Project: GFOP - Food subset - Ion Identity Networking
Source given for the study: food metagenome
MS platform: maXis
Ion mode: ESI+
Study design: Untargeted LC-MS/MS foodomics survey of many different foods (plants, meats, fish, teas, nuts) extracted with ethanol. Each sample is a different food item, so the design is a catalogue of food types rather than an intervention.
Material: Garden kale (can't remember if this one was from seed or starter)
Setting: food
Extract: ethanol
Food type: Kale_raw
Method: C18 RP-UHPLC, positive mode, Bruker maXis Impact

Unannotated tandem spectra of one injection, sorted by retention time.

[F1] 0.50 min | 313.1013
[168.0456,999], [120.0815,449], [166.0868,216], [149.0604,163], [169.0480,68], [170.0434,57], [121.0848,54], [104.0477,32], [131.0485,23], [167.0897,20]

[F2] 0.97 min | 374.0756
[163.0392,999], [135.0439,220], [273.0283,133], [237.0049,113], [215.0521,98], [145.0282,79], [117.0304,73], [164.0444,54], [218.9963,49]

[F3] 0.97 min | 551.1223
[163.0386,999], [287.0730,259], [429.0714,194], [135.0439,125], [411.0577,112], [145.0281,61], [164.0392,55], [393.0483,54], [273.0265,53], [255.0189,52]

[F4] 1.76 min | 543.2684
[543.2678,999], [251.0917,319], [177.0546,243], [381.2158,155], [364.1837,100], [114.1041,47], [131.1281,46]

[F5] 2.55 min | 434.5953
[303.0489,999], [395.0304,191], [237.0287,158], [304.0523,128], [377.0173,104], [219.0176,74], [363.0580,70], [279.0399,46], [261.0348,44], [213.0082,40]

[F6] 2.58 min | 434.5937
[303.0495,999], [304.0520,191], [237.0274,178], [219.0171,127], [395.0294,124], [377.0193,87], [279.0367,61], [363.0594,59], [201.0078,40], [261.0308,37]

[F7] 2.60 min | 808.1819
[347.0948,999], [649.1376,421], [303.0510,228], [145.0492,183], [348.0988,144], [665.1031,142], [381.0689,136], [465.1022,104], [363.0598,91], [650.1456,83]

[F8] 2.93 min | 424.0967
[287.0550,999], [379.0340,178], [237.0274,168], [361.0246,143], [288.0575,113], [219.0170,72], [253.0343,57], [363.0567,48], [343.0173,35], [325.0548,33]

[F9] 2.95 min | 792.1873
[347.0949,999], [633.1424,592], [287.0541,260], [145.0493,122], [381.0681,113], [363.0603,106], [634.1461,98], [449.1073,81], [348.0992,80], [127.0372,52]

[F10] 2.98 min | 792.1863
[347.0941,999], [633.1462,543], [303.0508,213], [348.0989,90], [634.1399,85], [465.1025,71]

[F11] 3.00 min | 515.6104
[163.0392,999], [303.0477,570], [395.0283,531], [377.0193,307], [164.0435,142], [381.0552,128], [503.0532,125], [455.0317,83], [145.0280,72], [396.0288,71]

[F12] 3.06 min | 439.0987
[317.0641,999], [237.0281,196], [219.0217,167], [409.0427,150], [363.0601,143], [318.0708,137], [391.0383,100], [410.0466,94], [177.0083,66], [409.0043,60]

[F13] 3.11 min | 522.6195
[193.0502,999], [379.0322,497], [287.0549,491], [361.0239,393], [161.0237,278], [194.0542,162], [487.0566,128], [133.0278,125], [403.0322,119], [380.0336,108]

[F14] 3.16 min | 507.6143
[163.0394,999], [379.0337,536], [287.0566,369], [361.0243,325], [164.0435,156], [487.0543,114], [362.0228,98], [343.0139,94], [505.0643,90], [325.0909,77]

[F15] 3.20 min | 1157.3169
[207.0649,999], [531.1709,391], [369.1192,126], [208.0685,95], [532.1739,94], [351.1079,82], [303.0512,61], [465.0997,50], [533.1765,35], [175.0390,26]

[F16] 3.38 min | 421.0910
[317.0661,999], [237.0281,290], [409.0390,259], [219.0162,185], [167.0333,149], [318.0687,132], [217.0150,130], [391.0301,123], [390.0875,122], [185.0407,114]

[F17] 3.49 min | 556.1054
[162.0375,999], [163.0403,122], [127.0390,117], [159.0291,81], [410.0925,78], [145.0483,57], [231.0473,44], [164.0335,35], [147.0249,30], [109.0277,27]

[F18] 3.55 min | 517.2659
[177.0543,999], [517.2671,506], [178.0601,131], [145.0289,112], [373.1339,58], [128.1188,53], [179.0672,46], [175.0402,43], [355.1286,37], [201.0551,35]

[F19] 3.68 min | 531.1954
[207.0653,999], [145.0762,799], [175.0398,278], [318.1445,181], [205.0515,150], [336.1766,150], [531.2001,129], [163.0869,121], [208.0687,96], [146.0814,71]

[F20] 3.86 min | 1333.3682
[207.0653,999], [193.0499,576], [369.1176,162], [355.1035,121], [208.0677,114], [723.2122,91], [287.0542,81], [194.0520,64], [449.1080,62], [337.0953,36]

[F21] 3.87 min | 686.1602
[207.0656,999], [175.0392,331], [303.0490,330], [208.0689,276], [304.0517,104], [193.0507,82], [147.0438,80], [622.0317,74], [176.0432,50], [369.1150,47]

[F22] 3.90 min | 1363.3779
[207.0650,999], [369.1183,163], [208.0687,117], [737.2281,74], [303.0506,41], [465.1033,41], [370.1218,35], [351.1070,34], [175.0381,29], [738.2296,28]

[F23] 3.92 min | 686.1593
[177.0544,999], [207.0656,669], [303.0507,458], [175.0375,204], [208.0689,130], [178.0564,128], [355.0659,98], [287.0523,92], [145.0292,90], [443.0853,90]

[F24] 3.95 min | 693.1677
[207.0653,999], [287.0538,232], [175.0391,205], [388.0928,141], [208.0672,131], [355.0704,81], [379.0323,68], [303.0506,65], [323.0455,63], [443.0817,55]

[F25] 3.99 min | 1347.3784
[207.0651,999], [369.1185,171], [208.0677,118], [287.0562,60], [531.1700,55], [737.2280,53], [449.1112,47], [175.0391,42], [370.1215,28], [351.1068,27]

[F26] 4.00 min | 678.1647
[177.0551,999], [207.0638,985], [373.0843,232], [287.0522,201], [178.0580,189], [208.0692,165], [175.0382,152], [365.1322,131], [288.0556,124], [145.0276,121]

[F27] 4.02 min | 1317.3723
[207.0653,999], [177.0547,633], [369.1188,160], [339.1071,156], [707.2178,113], [208.0687,98], [287.0544,90], [449.1068,69], [178.0572,62], [708.2170,44]

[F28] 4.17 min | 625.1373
[622.0292,999], [623.0318,187], [540.0061,119], [477.9895,46], [558.0157,40], [475.9952,29], [393.9712,24], [455.9873,21]

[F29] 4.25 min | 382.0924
[177.0551,999], [237.0277,741], [145.0275,640], [175.0387,476], [219.0171,469], [207.0655,446], [279.0395,351], [147.0441,209], [201.0063,188], [117.0323,177]

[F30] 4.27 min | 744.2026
[177.0545,999], [523.1427,904], [339.1094,155], [524.1465,146], [321.0969,145], [195.0651,120], [178.0582,83], [207.0649,60], [127.0402,50], [455.0886,41]

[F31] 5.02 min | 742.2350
[742.2341,999], [584.2150,70], [622.0359,44]

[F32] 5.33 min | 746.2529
[682.2507,999], [683.2551,559], [684.2565,227], [685.2518,65]

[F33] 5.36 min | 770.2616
[770.2679,999], [652.2426,52]

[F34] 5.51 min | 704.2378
[640.2410,999], [641.2434,539], [642.2432,222], [643.2437,73], [597.2458,25], [644.0152,24], [622.0336,20]

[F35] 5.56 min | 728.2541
[728.2545,999], [570.2333,55], [622.0234,19]

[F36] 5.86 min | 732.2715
[668.2720,999], [669.2748,595], [670.2738,296], [671.2744,75], [624.2841,25]

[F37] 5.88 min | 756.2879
[756.2879,999], [598.2637,49], [682.2404,22]

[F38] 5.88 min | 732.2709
[668.2721,999], [669.2719,675], [670.2727,282], [671.2722,77], [668.1865,55]

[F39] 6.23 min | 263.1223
[149.0113,999], [131.0013,818], [156.0361,553], [167.0226,460], [191.0216,135], [98.9758,130], [147.0320,92], [112.9914,91], [128.0243,90], [79.0551,83]

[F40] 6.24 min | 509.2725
[509.2728,999], [263.1228,104], [156.0364,87], [307.1586,15], [293.0537,15], [506.2650,13], [149.0119,12], [311.0656,12], [506.7636,12], [264.1253,11]

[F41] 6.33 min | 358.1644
[156.0357,999], [149.0120,396], [167.0223,312], [131.0012,292], [277.1386,230], [177.0075,225], [147.0307,216], [311.0644,180], [158.9958,173], [335.1900,162]

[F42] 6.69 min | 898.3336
[635.2859,999], [660.2950,556], [636.2858,529], [898.3335,413], [661.3000,262], [607.2899,126], [637.2934,108], [662.3030,102], [880.3227,82], [881.3220,71]

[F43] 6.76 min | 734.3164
[734.3178,999], [576.2980,38], [660.2846,35], [577.3006,28], [616.2937,22]

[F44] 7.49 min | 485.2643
[148.9978,999], [337.2740,804], [485.2669,589], [338.2787,143], [223.0354,103], [109.0992,85], [359.2554,81], [150.0012,66], [133.1013,65], [147.1152,64]

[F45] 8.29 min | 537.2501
[537.2498,999], [509.2603,126], [535.3269,110], [510.2544,75], [520.2360,48], [437.2262,40]

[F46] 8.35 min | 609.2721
[609.2708,999], [535.2312,182], [537.2521,66], [607.2487,63], [581.2671,43], [536.2331,38]

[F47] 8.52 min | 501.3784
[501.3763,999], [501.2980,55]

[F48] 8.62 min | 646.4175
[519.4059,999], [520.4077,365], [149.1328,150], [241.1799,131], [261.2209,109], [521.4130,109], [183.0429,103], [335.2557,97], [167.1425,72], [336.2610,57]

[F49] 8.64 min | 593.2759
[593.2784,999], [575.2669,506], [576.2703,235], [475.2154,112], [547.2583,101], [565.2743,79], [577.2768,59], [519.2333,41], [548.2530,39], [447.2109,38]

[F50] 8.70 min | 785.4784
[785.4796,999], [184.0733,232], [491.2737,116], [659.5981,65], [535.2844,54]

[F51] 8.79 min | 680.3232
[680.3249,999], [563.2643,133], [662.3241,72], [564.2694,72], [663.3127,47], [647.2620,39], [551.2605,33]

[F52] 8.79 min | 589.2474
[533.2558,999], [589.2441,282], [534.2572,150], [505.2257,127], [460.2269,95], [565.2780,90], [564.2361,86], [461.2332,76], [575.2663,59], [492.2542,57]

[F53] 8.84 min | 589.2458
[533.2543,999], [589.2441,459], [534.2574,179], [461.2354,102], [460.2264,89], [505.2272,87], [565.2836,87], [564.2392,74], [492.2567,58], [447.2166,56]

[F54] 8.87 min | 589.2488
[589.2480,999], [533.2586,757], [530.2252,125], [558.0184,110], [529.2196,108], [565.2904,102], [460.2261,92], [534.2609,87], [505.2328,83]

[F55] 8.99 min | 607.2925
[607.2925,999], [533.2559,103], [535.2708,79], [534.2585,43], [536.2731,25], [460.2274,10], [461.2346,8], [447.2199,6], [578.2515,5], [579.2941,5]

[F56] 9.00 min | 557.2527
[557.2521,999], [539.2491,76], [299.0646,74], [513.2630,62], [223.0620,52], [225.0439,45], [355.0662,41], [540.2490,34], [285.0193,31]

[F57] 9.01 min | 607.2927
[607.2928,999], [533.2558,148], [535.2703,104], [534.2596,57], [536.2744,36], [461.2332,13], [460.2261,13], [447.2190,9], [519.2405,8], [537.2783,7]

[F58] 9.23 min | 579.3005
[579.2983,999], [533.2599,320], [534.2581,140], [550.2518,42], [551.2562,29], [522.2709,29], [535.2583,28], [449.2350,27]

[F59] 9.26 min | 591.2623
[563.2661,999], [517.2247,660], [564.2698,404], [518.2296,232], [591.2612,217], [565.2750,86], [577.2800,57], [490.1989,54], [435.2176,43], [519.2317,35]

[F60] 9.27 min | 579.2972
[579.2987,999], [561.2878,237], [562.2894,96], [461.2342,37], [533.2571,35], [551.2675,32], [534.2651,25], [563.2848,25], [460.2247,24], [523.2736,13]
